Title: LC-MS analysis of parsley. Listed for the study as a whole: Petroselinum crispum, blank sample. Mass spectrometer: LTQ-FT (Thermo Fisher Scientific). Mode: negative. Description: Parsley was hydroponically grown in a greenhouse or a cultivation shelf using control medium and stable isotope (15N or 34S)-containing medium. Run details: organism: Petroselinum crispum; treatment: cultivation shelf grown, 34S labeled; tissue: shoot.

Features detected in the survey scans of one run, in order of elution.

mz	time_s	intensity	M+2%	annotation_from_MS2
371.0983	2475	1.3e5	-
569.2239	2481	2.1e5	4
523.2187	2481	1.6e5	-
597.2398	2483	3.1e5	3
509.2238	2490	5.6e5	2
609.1459	2490	2.3e5	5
511.2396	2490	2.1e5	3
485.2240	2490	1.9e5	-
789.3192	2496	4.8e5	-
659.2200	2500	1.5e5	10
469.1356	2500	1.4e5	-
523.2040	2503	4.3e5	-
691.1526	2503	2.4e5	9
749.2304	2505	1.5e6	8
849.3049	2505	7.9e5	10
785.2890	2507	5.7e5	5
779.3357	2509	9.9e5	8
651.1924	2511	3.3e7	7
325.0928	2511	8.5e6	-
743.2773	2513	2.2e6	7
597.1834	2516	1.3e6	3
923.2848	2516	1.1e6	12
787.3047	2516	3.3e5	6
915.2804	2516	1.7e5	14
797.2892	2518	4.5e5	-
741.2627	2518	2.8e5	14
799.3055	2518	2.1e5	12
721.2936	2518	1.8e5	-
737.1939	2522	1.0e6	6
780.2730	2522	4.6e5	7
663.1935	2522	2.5e5	6
411.0934	2524	4.3e5	-
697.2353	2526	1.6e5	8
367.1035	2526	1.5e5	-
607.1305	2530	1.7e5	-
371.1347	2531	1.6e5	-
935.2468	2533	1.4e5	14
509.2241	2535	1.5e5	-
609.1453	2536	1.3e6	3
549.2550	2539	9.0e5	3
511.2393	2548	6.3e5	2
507.2081	2552	6.7e5	2
547.2392	2554	9.0e5	3
587.1979	2565	3.3e5	4
589.1765	2570	1.5e6	-
549.2555	2575	3.4e5	-
565.1920	2577	2.5e6	3
469.1351	2581	3.3e5	3
734.2290	2585	1.2e6	5
688.2239	2585	4.9e5	5
567.2082	2585	1.5e5	5
732.2140	2590	2.4e5	-
643.2239	2590	1.5e5	7
547.2396	2614	5.0e5	3
711.2138	2614	4.3e5	6
857.3453	2614	2.0e5	11
357.1191	2614	1.3e5	-
311.1136	2614	1.3e5	-
497.1665	2618	1.8e5	-
349.1127	2618	1.6e5	-
732.2138	2627	3.6e5	-
417.2130	2633	2.1e5	-
419.1922	2646	1.6e5	-
569.2451	2646	1.5e5	-
453.1978	2651	1.6e5	-
675.1765	2653	1.7e6	5
533.1876	2657	2.4e5	-
463.1822	2661	2.4e5	-
680.1453	2663	1.5e5	6
509.2238	2665	5.9e5	2
549.2548	2668	1.4e6	3
503.2500	2668	2.0e5	-
785.1932	2670	3.5e5	10
503.1771	2672	2.5e5	-
811.1934	2678	2.5e5	9
441.1974	2680	1.2e6	2
395.1921	2680	4.3e5	-
827.3552	2684	2.4e5	10
807.2932	2686	2.7e5	9
387.1662	2686	1.8e5	-
433.1717	2688	2.6e5	-
693.1311	2690	3.6e5	-
863.3189	2690	2.0e5	8
781.2307	2690	1.4e5	11
843.2555	2693	4.0e6	8
927.2782	2693	1.5e5	-
913.2628	2693	1.3e5	16
411.0931	2695	3.8e6	-
367.1035	2695	1.7e6	-
1105.2345	2695	2.1e5	-
1227.3110	2695	1.7e5	22
823.1936	2697	1.4e7	9
901.2987	2699	1.0e6	10
705.1897	2699	1.7e5	-
1117.2932	2699	1.4e5	18
881.2350	2703	1.8e7	13
1175.3358	2703	1.6e5	15
469.1349	2705	7.7e6	1
939.2773	2707	8.3e6	13
829.2787	2709	1.4e5	-
1077.2397	2711	2.9e5	21
1135.2831	2711	2.7e5	16
665.1366	2713	5.3e5	6
695.1474	2713	1.4e5	-
1033.2832	2718	1.4e6	14
975.2422	2718	1.3e6	13
433.1718	2718	2.0e5	-
863.3196	2718	1.4e5	-
1229.2876	2718	1.3e5	-
1051.2676	2720	2.5e5	-
995.3044	2722	8.6e5	16
611.1517	2722	2.3e5	-
899.2833	2727	3.8e5	11
769.1906	2727	2.7e5	-
981.3270	2727	1.5e5	16
1127.2857	2731	3.4e6	15
1173.2902	2731	2.5e6	20
626.1356	2731	5.4e5	-
1169.3324	2731	1.8e5	23
599.1175	2731	1.4e5	33
859.2302	2733	4.0e5	13
697.1617	2735	2.8e5	-
1017.3466	2735	2.0e5	17
1029.3467	2735	1.9e5	17
845.2150	2737	1.5e6	-
1409.3647	2737	3.5e5	-
979.3110	2737	3.1e5	-
1127.7891	2740	1.3e6	-
609.1450	2742	6.0e6	-
563.1400	2742	4.1e6	3
868.2169	2742	2.0e5	-
991.2731	2746	1.7e6	15
855.2571	2750	2.2e5	11
383.1347	2750	2.1e5	-
429.1404	2750	1.6e5	-
597.1825	2754	5.7e5	4
1161.3319	2754	2.7e5	21
655.2452	2756	1.8e5	6
469.1352	2762	1.3e5	-
693.2772	2765	3.1e5	7
1203.3070	2765	2.1e5	25
1041.2543	2767	1.6e5	18
1233.3142	2769	2.4e6	20
1157.3025	2769	3.0e5	19
929.2943	2769	1.7e5	13
641.1620	2769	1.7e5	-
1187.3131	2771	5.4e5	25
963.2788	2774	2.1e5	13
843.4241	2782	1.7e5	13
489.1978	2782	1.6e5	-
593.1505	2792	4.0e6	4
639.1553	2792	3.9e6	-	C28H31O17-
921.1942	2792	3.6e5	13
1233.3115	2795	3.2e6	18
1187.3116	2795	2.6e6	22
727.1726	2795	2.6e5	8
656.1464	2797	1.8e5	8
465.1979	2803	4.1e5	3
595.1664	2805	3.3e5	4
1085.3744	2805	1.3e5	19
491.2134	2807	1.8e5	-
1127.2550	2809	1.3e5	22
489.1978	2812	1.9e5	-
533.0938	2812	1.4e5	-
1243.3022	2815	5.5e5	24
649.1397	2821	4.8e6	5
605.1511	2821	8.6e5	4
1299.2921	2821	3.3e5	26
591.2660	2821	1.9e5	-
843.4240	2825	1.3e5	10
609.1460	2833	2.6e5	5
563.1407	2837	1.6e5	-
417.1766	2837	1.5e5	-
431.0981	2843	1.0e6	2
863.2042	2843	2.4e5	12
491.2133	2845	2.3e5	-
735.2138	2847	2.0e5	-
899.3202	2848	3.9e5	11
677.2824	2850	5.1e5	7
1081.2484	2850	1.4e5	25
467.2130	2855	5.5e6	1
935.4324	2855	5.3e6	10
1145.5058	2855	3.7e5	19
607.1667	2855	1.6e5	-
1117.3618	2857	3.7e6	25
1302.3086	2857	2.3e5	-
651.1555	2860	2.9e6	5
605.1510	2862	3.1e6	-
719.1826	2862	2.7e5	-
883.2523	2862	2.1e5	-
1208.3285	2862	1.9e5	-
976.2218	2865	2.3e5	-
843.1052	2873	1.8e5	-
607.1572	2873	1.5e5	-
562.9556	2873	1.3e5	-
612.6508	2875	1.4e5	-
614.7443	2875	1.4e5	-
964.8366	2875	1.3e5	-
519.2146	2875	1.3e5	-
1299.2888	2878	1.1e7	24
